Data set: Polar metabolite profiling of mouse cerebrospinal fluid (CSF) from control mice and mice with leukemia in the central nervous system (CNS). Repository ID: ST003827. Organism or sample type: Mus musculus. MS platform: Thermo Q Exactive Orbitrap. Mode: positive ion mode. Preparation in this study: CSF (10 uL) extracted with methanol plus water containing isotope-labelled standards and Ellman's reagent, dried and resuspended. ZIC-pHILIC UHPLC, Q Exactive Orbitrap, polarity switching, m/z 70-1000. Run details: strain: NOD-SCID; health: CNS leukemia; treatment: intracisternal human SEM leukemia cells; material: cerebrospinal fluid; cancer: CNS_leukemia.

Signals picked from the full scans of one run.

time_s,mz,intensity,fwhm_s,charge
418,202.118,9.3e6,32,1
418,130.086,8.6e6,19,1
418,104.070,8.5e6,22,1
424,118.086,1.8e7,11,-
424,170.128,6.8e6,13,1
427,191.102,1.2e7,40,1
427,244.078,3.6e6,13,1
427,142.050,3.4e6,186,-
427,261.107,2.9e6,22,1
427,122.081,2.5e6,45,-
429,222.097,3.0e7,25,1
429,432.031,2.0e7,16,1
429,221.113,1.1e7,24,1
429,124.087,6.1e6,16,1
429,219.097,5.1e6,10,1
429,198.087,4.2e6,10,-
429,171.112,4.2e6,168,1
429,164.091,3.9e6,10,-
429,165.051,3.4e6,32,-
429,180.113,2.5e6,18,-
430,170.092,5.6e7,14,1
430,122.084,3.5e7,6,-
432,227.102,3.3e6,13,1
434,189.087,3.3e7,8,1
434,130.050,1.5e7,10,1
434,172.060,9.2e6,64,-
434,245.076,8.5e6,13,1
434,141.066,6.3e6,10,-
434,317.086,5.1e6,10,1
434,273.071,3.1e6,10,-
435,139.050,5.5e7,8,1
435,118.086,2.4e7,14,1
435,124.100,1.1e7,17,-
435,276.071,6.3e6,10,1
435,127.050,6.1e6,10,-
435,201.087,5.9e6,13,1
435,154.050,5.3e6,10,-
435,358.123,3.9e6,11,1
435,227.066,3.6e6,10,-
435,260.076,3.5e6,11,-
435,72.081,3.4e6,21,-
435,218.113,3.3e6,8,-
435,190.107,3.3e6,10,-
435,121.039,2.6e6,10,-
435,590.052,2.6e6,8,1
435,387.102,2.5e6,16,-
435,77.091,2.5e6,19,-
437,157.061,7.6e7,10,1
437,275.087,1.8e7,19,1
437,257.076,1.2e7,13,1
437,146.081,1.1e7,8,1
437,84.044,3.6e6,24,-
437,315.070,3.5e6,11,1
437,88.039,3.1e6,8,-
437,194.048,2.5e6,10,-
438,120.065,1.1e8,22,1
438,102.055,1.9e7,17,-
438,217.081,9.8e6,11,1
438,213.087,3.8e6,25,-
438,272.076,3.6e6,14,1
438,190.071,2.7e6,17,-
440,122.084,1.0e8,11,-
441,155.045,4.0e6,14,-
443,173.055,5.1e6,19,-
445,116.070,1.3e8,17,1
445,229.081,6.5e6,16,1
445,241.154,4.5e6,27,1
445,160.097,4.2e6,19,1
445,151.086,3.8e6,25,1
445,75.075,3.8e6,17,-
445,121.081,3.4e6,17,-
445,215.066,3.1e6,19,-
446,202.071,7.9e6,19,1
448,247.092,2.5e7,16,1
448,378.138,2.5e6,13,1
449,233.113,5.3e6,33,1
449,189.123,5.0e6,14,1
451,115.039,2.8e6,17,-
453,184.060,6.9e7,16,1
453,263.075,4.4e7,22,1
453,74.096,4.4e7,11,1
453,256.092,2.0e7,17,1
453,308.133,1.1e7,25,1
453,150.076,6.8e6,24,1
454,106.086,3.5e7,8,-
454,192.108,2.3e7,13,-
454,182.081,1.5e7,14,1
454,245.065,1.4e7,21,1
454,192.086,8.3e6,24,1
454,174.084,4.6e6,14,-
454,145.099,4.4e6,13,-
454,136.075,3.6e6,14,1
454,165.054,3.5e6,14,1
456,238.099,1.1e7,6,-
456,229.154,7.6e6,22,1
456,240.096,3.1e6,6,-
459,106.086,4.6e7,11,1
459,187.071,2.3e7,29,1
459,88.076,3.7e6,40,-
459,169.060,3.4e6,32,1
461,189.087,7.1e7,19,1
461,171.076,1.2e7,19,1
465,74.096,3.8e7,17,-
465,217.081,8.4e6,30,-
465,220.081,7.0e6,46,1
465,153.066,3.9e6,21,1
467,161.092,7.2e6,16,-
467,580.067,2.7e6,27,1
470,162.112,3.3e8,19,1
472,74.096,4.1e7,11,-
472,160.133,3.2e7,21,1
472,201.087,8.7e6,25,1
473,146.117,1.3e7,18,1
473,278.086,4.4e6,35,1
476,104.107,7.5e7,6,-
478,219.097,1.2e7,30,1
478,252.107,3.7e6,62,1
480,74.096,3.6e7,13,-
481,175.107,6.2e6,17,1
483,243.097,4.1e6,21,-
484,274.103,1.2e7,29,1
486,104.107,1.4e8,10,1
491,181.097,1.1e7,25,-
491,156.029,4.3e6,30,-
492,236.076,6.2e6,25,1
492,229.081,5.9e6,13,1
496,249.107,3.4e7,11,1
496,132.065,1.2e7,44,-
496,150.076,1.0e7,30,-
496,365.173,5.7e6,13,1
496,256.044,4.3e6,29,1
496,261.107,3.7e6,16,1
497,301.102,2.7e6,25,-
499,166.053,4.3e6,13,-
500,172.067,3.4e6,14,-
507,137.034,2.8e7,16,1
507,225.048,6.6e6,11,1
507,139.050,4.7e6,16,-
508,203.066,3.5e8,16,1
508,185.055,1.2e8,16,1
508,167.045,4.6e7,16,1
508,276.143,5.1e6,13,1
508,121.039,4.6e6,14,-
510,155.045,1.6e7,16,1
510,187.071,1.1e7,13,1
510,203.076,2.7e6,14,-
511,102.055,3.5e7,17,-
511,214.071,3.4e7,13,1
513,217.081,1.2e8,11,1
513,178.071,7.2e6,22,1
513,319.004,4.2e6,11,-
513,259.092,3.6e6,17,-
515,120.065,9.6e7,27,1
515,236.076,1.2e7,11,1
515,199.071,5.1e6,11,1
515,143.045,4.5e6,10,-
515,294.081,4.0e6,67,1
515,298.093,3.1e6,13,-
515,230.065,2.9e6,16,-
516,219.097,5.0e7,16,1
516,102.055,4.7e7,16,1
516,185.092,4.2e7,17,1
516,167.081,1.5e7,91,1
516,104.070,1.2e7,14,-
516,204.086,1.1e7,14,1
516,293.097,1.0e7,21,1
516,164.055,8.4e6,19,1
516,234.097,7.9e6,32,-
516,190.071,6.0e6,21,1
516,84.044,5.3e6,21,-
516,262.128,4.5e6,11,1
516,262.091,3.6e6,84,-
516,206.102,3.3e6,14,-
516,183.076,3.0e6,14,-
516,276.071,2.8e6,24,-
516,168.065,2.6e6,14,-
518,250.091,1.8e7,21,1
518,232.081,6.5e6,52,1
518,186.076,5.0e6,16,1
518,248.076,4.1e6,22,1
518,280.102,3.3e6,40,-
518,173.055,3.1e6,30,-
518,149.071,2.8e6,106,-
519,146.045,2.7e6,19,-
521,212.055,1.0e7,10,1
521,248.112,6.3e6,13,1
521,221.113,5.4e6,19,-
521,191.102,4.5e6,14,-
521,156.029,3.9e6,17,-
521,191.066,3.5e6,24,-
522,192.050,9.7e7,16,1
522,202.034,6.8e6,14,-
524,263.087,3.9e6,17,-
526,90.055,3.4e7,6,1
526,147.028,3.4e6,10,-
526,351.158,2.8e6,16,-
529,212.095,3.5e7,162,1
529,114.066,1.8e7,8,1
529,203.102,1.2e7,6,-
529,74.060,6.2e6,14,-
529,265.102,5.1e6,16,-
530,132.077,2.2e9,8,1
530,133.073,2.3e7,8,1
530,125.076,1.5e7,13,-
530,715.062,8.5e6,11,-
530,711.068,8.4e6,11,-
530,274.091,6.1e6,17,1
530,332.095,4.7e6,16,-
530,144.982,4.5e6,30,-
530,338.049,3.7e6,11,-
530,255.145,3.5e6,13,-
530,446.052,3.5e6,10,-
530,260.076,3.0e6,41,-
530,499.056,2.8e6,11,-
530,448.049,2.8e6,10,-
532,133.080,9.2e7,13,1
532,156.077,8.3e7,14,1
532,165.088,6.4e7,16,-
532,90.055,6.4e7,13,1
532,132.071,1.5e7,14,-
532,713.065,1.1e7,11,-
532,110.071,1.0e7,13,1
532,118.079,1.0e7,16,-
532,310.112,9.8e6,16,1
532,132.083,7.5e6,11,-
532,292.102,5.5e6,33,1
532,709.071,5.4e6,11,-
532,717.059,5.0e6,11,-
532,444.055,3.7e6,10,-
532,115.050,3.2e6,11,-
532,340.046,3.2e6,11,-
532,164.084,2.8e6,16,-
532,497.058,2.5e6,11,-
532,719.056,2.5e6,10,-
534,258.109,4.6e7,16,1
534,132.068,5.5e6,13,-
534,132.035,4.9e6,10,-
534,159.076,2.7e6,17,-
535,132.081,1.1e7,16,-
535,132.117,5.0e6,14,-
537,233.076,6.8e7,14,1
537,441.162,4.1e7,16,1
537,102.055,2.6e7,25,-
537,215.066,1.1e7,14,1
537,111.055,5.3e6,36,1
538,197.055,2.5e6,17,-
540,129.066,6.5e6,17,-
540,94.062,3.6e6,13,-
540,217.129,3.0e6,17,-
540,358.114,2.9e6,10,-
540,296.097,2.7e6,14,-
542,238.092,1.0e7,30,1
542,222.097,6.6e6,16,1
542,230.095,3.1e6,24,-
543,336.089,1.9e7,14,1
543,194.066,1.3e7,16,1
543,333.085,7.7e6,14,1
543,208.081,6.8e6,13,1
545,247.092,2.2e7,10,1
545,268.102,1.1e7,14,1
545,224.076,7.5e6,10,1
545,408.112,3.3e6,14,1
545,282.118,3.0e6,48,-
545,173.055,2.9e6,10,-
548,126.055,5.4e6,52,-
548,169.097,2.9e6,72,-
549,101.071,7.7e6,8,-
549,229.118,3.7e6,16,1
549,157.170,2.9e6,65,1
551,74.096,3.9e7,16,-
553,147.082,3.6e6,16,-
553,130.055,2.8e6,16,-
554,146.081,3.9e6,27,-
554,130.045,3.1e6,19,-
556,147.081,2.5e6,21,-
557,147.076,5.8e8,16,1
557,130.050,4.9e8,16,1
557,74.096,3.6e7,11,-
557,171.076,2.4e7,17,1
557,84.044,2.4e7,16,1
557,101.071,1.0e7,13,1
557,266.086,6.6e6,14,1
557,236.076,2.9e6,13,1
559,147.071,4.9e6,13,-
559,148.073,4.4e6,16,-
559,190.118,3.1e6,14,-
561,126.022,2.6e7,14,1
567,261.144,2.9e6,13,1
570,180.086,2.4e7,14,1
570,144.065,1.6e7,18,1
570,106.050,8.8e6,22,1
572,162.076,8.2e7,18,1
572,347.071,4.8e6,24,1
573,263.087,3.3e7,14,1
573,227.113,1.2e7,14,1
573,191.066,4.8e6,16,1
573,245.076,2.9e6,16,1
575,233.076,2.9e6,24,-
576,74.096,3.7e7,10,-
576,256.092,7.0e6,13,1
578,190.071,6.1e6,13,1
580,257.076,4.0e6,40,1
581,238.091,3.0e6,21,1
583,384.114,8.1e6,11,1
583,118.061,6.5e6,13,-
583,250.091,5.7e6,16,1
583,294.081,5.3e6,14,1
583,290.097,2.8e6,13,1
583,76.039,2.8e6,13,-
584,74.096,4.1e7,13,-
586,198.051,4.1e6,14,1
591,74.096,3.8e7,13,-
591,113.071,2.9e6,18,-
592,176.103,4.8e7,16,1
592,159.076,3.8e7,16,1
592,154.074,1.2e7,14,-
592,136.063,2.9e6,13,-
597,241.129,2.3e7,14,1
597,156.077,2.1e7,14,1
597,136.060,1.7e7,16,1
599,184.073,4.5e7,18,1
599,74.096,3.4e7,8,-
599,328.123,6.2e6,21,1
599,329.061,2.6e6,19,-
602,321.092,4.2e6,16,1
604,508.072,1.1e7,13,1
604,505.068,4.8e6,13,1
604,419.081,2.9e6,14,1
607,277.055,1.2e7,18,1
607,322.112,5.2e6,29,1
608,293.097,8.7e6,18,1
612,74.096,4.0e7,29,-
612,205.082,1.5e7,18,1
612,120.065,1.4e7,38,1
612,232.129,1.3e7,11,1
612,200.055,9.2e6,18,1
612,184.108,3.6e6,60,-
612,178.071,2.6e6,38,-
612,166.063,2.5e6,19,-
613,166.071,3.5e8,25,1
616,212.043,3.0e7,13,1
616,132.077,6.8e6,14,-
618,276.118,1.9e7,13,1
621,245.113,3.0e6,13,-
621,220.081,2.7e6,46,-
623,224.076,6.4e6,16,1
626,191.066,7.3e6,17,-
629,148.060,4.1e7,29,1
629,210.060,8.6e6,16,1
629,165.087,7.1e6,6,-
629,192.050,5.7e6,16,1
629,254.086,5.2e6,16,1
629,275.087,2.6e6,29,1
631,102.055,2.1e7,81,-
631,318.081,1.3e7,13,1
631,112.039,4.7e6,24,1
631,278.086,4.2e6,27,1
631,231.097,3.8e6,16,1
631,131.034,3.5e6,19,-
631,231.010,3.3e6,11,-
631,308.097,2.9e6,21,1
631,248.076,2.8e6,21,-
631,232.081,2.6e6,30,1
632,241.030,4.0e6,11,-
634,249.045,5.0e6,13,-
635,266.086,6.0e6,30,1
635,284.097,3.0e6,13,1
637,74.096,3.6e7,11,-
637,204.050,5.9e6,13,1
639,230.065,5.9e7,16,1
639,142.026,3.6e6,13,-
640,233.149,3.2e6,13,1
645,74.096,3.3e7,6,-
645,314.107,9.2e6,16,1
655,233.113,3.8e6,11,1
658,363.102,4.9e6,14,1
658,175.144,3.1e6,13,1
661,318.092,3.3e6,16,1
662,261.071,2.9e6,13,1
662,246.060,2.7e6,18,1
664,203.150,1.5e7,19,1
664,330.102,5.6e6,13,1
664,340.086,3.2e6,24,1
664,358.133,2.7e6,16,1
664,220.081,2.6e6,13,1
666,275.039,4.9e6,21,-
666,335.058,3.2e6,13,1
667,314.107,7.6e6,14,1
667,308.097,3.2e6,19,1
667,226.055,2.7e6,19,-
670,210.060,1.3e7,14,1
672,365.082,7.0e6,24,1
675,191.066,2.6e6,16,-
677,180.086,2.1e7,67,-
677,162.076,1.9e7,69,1
677,294.081,2.8e6,73,1
678,368.118,2.7e6,32,1
685,74.096,3.4e7,11,-
685,251.087,4.8e6,21,1
691,206.066,9.2e6,16,1
